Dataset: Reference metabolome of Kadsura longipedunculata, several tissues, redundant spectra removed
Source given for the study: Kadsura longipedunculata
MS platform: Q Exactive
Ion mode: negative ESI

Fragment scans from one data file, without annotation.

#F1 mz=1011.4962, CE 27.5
109.028:29 123.044:17 125.023:24 137.023:26 146.045:14 151.039:11 161.060:10 165.018:11 179.034:10 203.071:23 205.050:15 245.082:26 289.072:100 1011.496:92

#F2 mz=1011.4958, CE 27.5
109.028:33 123.044:20 125.023:28 137.023:26 151.039:11 161.060:13 165.018:11 179.034:10 187.039:11 203.071:24 205.050:16 245.082:31 289.072:100 1011.497:89

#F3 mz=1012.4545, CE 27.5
74.023:9 86.024:3 99.055:9 128.034:25 143.045:32 160.007:9 179.046:8 210.088:7 254.078:8 272.089:13 288.066:5 306.076:100 307.079:5 1012.453:5

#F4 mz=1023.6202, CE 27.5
73.028:10 96.959:15 116.927:25 118.925:11 119.946:16 125.023:18 141.077:10 296.932:11 499.301:14 524.119:11 540.666:23 541.318:100 542.322:22 763.364:13

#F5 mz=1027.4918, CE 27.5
109.028:26 125.023:80 137.024:50 139.039:23 164.011:11 165.019:32 167.034:18 177.019:17 179.035:20 219.066:20 221.045:12 277.217:16 305.067:99 1027.491:100

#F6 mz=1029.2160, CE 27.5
151.003:4 243.030:9 255.030:23 271.025:55 272.029:4 300.027:100 301.033:12 463.088:6 565.120:96 566.123:10

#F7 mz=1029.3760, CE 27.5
117.033:21 119.049:64 133.065:23 145.029:100 147.044:16 161.060:42 163.039:73 177.055:23 205.050:52 235.061:48 265.072:95 325.093:44 327.108:13 473.145:40

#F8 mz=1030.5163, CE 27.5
74.023:10 86.024:4 99.055:9 128.034:25 143.045:32 160.007:9 179.045:8 210.088:8 254.078:9 272.089:16 288.066:6 306.076:100 307.079:5 1030.518:4

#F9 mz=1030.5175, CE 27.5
74.023:9 99.055:8 128.034:22 143.045:30 160.007:9 177.033:4 179.046:7 210.088:7 254.078:8 272.089:15 288.066:6 306.077:100 307.080:5 1030.518:4

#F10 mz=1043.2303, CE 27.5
151.003:7 178.998:3 227.034:4 243.030:7 255.030:21 271.025:37 272.029:3 284.033:6 300.027:80 301.035:32 463.088:100 464.092:9 579.136:7

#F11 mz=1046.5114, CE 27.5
74.023:10 99.055:9 128.034:30 143.045:34 160.007:10 179.045:7 210.088:7 254.078:12 272.089:22 288.067:7 304.061:7 306.077:100 307.079:6 332.092:7

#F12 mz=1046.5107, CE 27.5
74.023:10 86.024:4 99.055:9 128.034:33 143.045:35 160.007:11 179.045:8 210.088:7 254.078:12 272.089:23 288.066:7 306.077:100 307.079:5 332.092:5

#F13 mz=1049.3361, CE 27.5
151.003:4 243.030:8 255.030:20 271.025:46 272.029:4 300.027:92 301.033:12 595.130:100 596.134:11

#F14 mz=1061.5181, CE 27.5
75.008:14 85.028:7 87.008:40 101.023:8 115.003:60 171.102:15 175.024:100 197.118:15 277.218:25 285.135:8 397.134:10 943.492:59 944.496:15 983.489:15

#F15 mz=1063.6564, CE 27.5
85.028:6 113.023:13 135.117:13 161.045:5 161.097:8 179.107:81 221.118:8 223.097:100 224.101:5 265.108:15 325.129:8 385.151:28 677.498:41 678.501:6

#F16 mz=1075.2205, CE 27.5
151.003:4 178.998:4 214.027:4 242.022:4 259.024:4 270.017:4 271.025:32 287.020:16 300.028:11 316.022:76 317.029:14 479.083:100 480.087:9 595.130:15

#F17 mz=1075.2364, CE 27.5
85.028:5 93.033:4 125.023:4 191.055:38 225.055:4 229.014:9 241.050:13 253.051:4 267.030:4 269.046:8 297.041:5 435.072:7 627.136:100 628.139:14

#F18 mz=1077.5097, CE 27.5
75.008:13 85.028:6 87.008:4 93.034:4 97.028:3 129.018:100 135.029:28 175.024:5 191.056:7 201.113:5 209.118:6 239.129:4 277.218:8 397.136:8

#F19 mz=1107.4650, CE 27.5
121.028:100 181.065:7 225.055:10 313.072:25 357.061:7 401.088:98 402.091:7

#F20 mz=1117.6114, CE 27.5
79.956:11 96.959:77 110.975:10 314.116:6 329.139:4 394.073:5 409.096:17 421.096:3 439.106:100 440.110:7

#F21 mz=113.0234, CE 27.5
55.018:10 57.033:34 69.033:5 71.013:9 83.013:5 84.020:17 85.028:100 86.032:6 95.013:3 113.023:31

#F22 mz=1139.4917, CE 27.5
121.028:100 181.065:7 225.055:9 313.072:23 357.062:6 401.088:75 402.091:5

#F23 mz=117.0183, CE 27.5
73.028:100 99.008:8 117.018:14

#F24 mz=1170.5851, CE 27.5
99.055:6 128.034:21 143.045:27 146.045:3 160.007:8 179.045:7 210.088:7 254.078:9 272.089:15 288.066:6 306.077:100 307.079:4 1170.585:11

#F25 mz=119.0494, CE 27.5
50.002:3 59.013:10 65.013:10 65.997:8 68.013:3 71.013:6 77.013:4 91.029:6 91.054:3 92.013:5 92.024:4 93.008:4 93.034:4 119.049:100

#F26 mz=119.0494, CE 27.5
50.002:3 59.013:4 65.013:13 65.997:7 68.013:2 71.013:2 73.028:1 77.013:3 91.029:5 92.013:4 92.024:4 93.008:4 93.033:4 119.049:100

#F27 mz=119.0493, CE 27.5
50.002:5 59.012:3 64.018:3 65.013:15 65.997:10 68.013:2 72.992:2 77.013:6 91.029:7 92.013:8 92.024:4 93.008:5 93.033:5 119.049:100

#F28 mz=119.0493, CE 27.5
50.002:4 59.013:4 65.013:17 65.997:11 70.922:2 71.013:4 73.028:3 77.013:4 91.029:6 92.013:8 92.024:5 93.008:6 93.033:5 119.049:100

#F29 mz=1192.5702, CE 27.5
99.055:7 128.034:21 143.045:28 160.007:8 179.045:7 210.088:8 254.078:8 272.089:14 288.066:5 306.077:100 307.079:4 1192.569:9

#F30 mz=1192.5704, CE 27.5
99.055:7 128.034:22 143.045:28 160.007:8 179.045:7 210.088:8 254.078:8 272.089:15 288.066:5 306.077:100 307.079:4 1192.560:5
